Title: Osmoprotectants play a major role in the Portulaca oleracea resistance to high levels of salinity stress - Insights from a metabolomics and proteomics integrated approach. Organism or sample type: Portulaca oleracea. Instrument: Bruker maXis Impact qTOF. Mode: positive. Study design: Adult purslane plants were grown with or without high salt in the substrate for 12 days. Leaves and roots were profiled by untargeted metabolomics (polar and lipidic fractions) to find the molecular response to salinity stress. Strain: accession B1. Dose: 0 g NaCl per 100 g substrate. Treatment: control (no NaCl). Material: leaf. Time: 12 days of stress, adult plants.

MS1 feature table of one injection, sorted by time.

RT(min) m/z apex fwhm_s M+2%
7.56 305.1 2.7e3 3 -
7.56 211.1 2.0e3 3 -
7.57 210.1 2.0e3 3 -
7.58 427.1 1.9e3 3 -
7.61 474.2 3.1e3 3 -
7.63 373.2 1.5e3 3 -
7.66 285.3 1.0e3 3 -
7.66 427.1 2.0e3 3 -
7.67 177.0 2.9e3 1 -
7.70 193.2 1.6e3 2 -
7.71 504.2 2.3e3 2 -
7.71 212.1 2.1e3 2 -
7.71 371.2 1.7e3 3 -
7.71 411.2 2.0e3 3 -
7.72 180.1 2.3e3 4 -
7.75 442.1 1.6e3 2 -
7.75 459.2 1.4e3 2 -
7.75 153.1 2.6e3 4 -
7.76 207.1 2.2e3 3 -
7.76 189.1 1.6e3 3 -
7.77 404.2 3.1e3 3 -
7.77 96.0 1.3e3 3 -
7.78 828.3 2.4e3 2 -
7.79 360.1 1.5e3 2 -
7.79 291.2 1.4e3 3 -
7.80 163.0 2.4e3 3 -
7.86 404.2 1.3e3 2 -
7.91 387.2 1.8e3 2 -
7.91 409.2 2.2e3 3 -
7.93 229.1 2.5e3 4 -
7.94 658.2 3.1e3 3 -
7.95 432.3 1.3e3 2 -
7.95 325.1 2.4e3 3 -
7.98 237.1 3.0e3 4 -
7.98 434.2 2.5e3 4 -
7.99 666.2 1.5e3 2 -
8.00 96.0 1.8e3 3 -
8.00 335.1 1.7e3 2 -
8.00 370.2 1.6e3 2 -
8.02 844.2 1.9e3 3 -
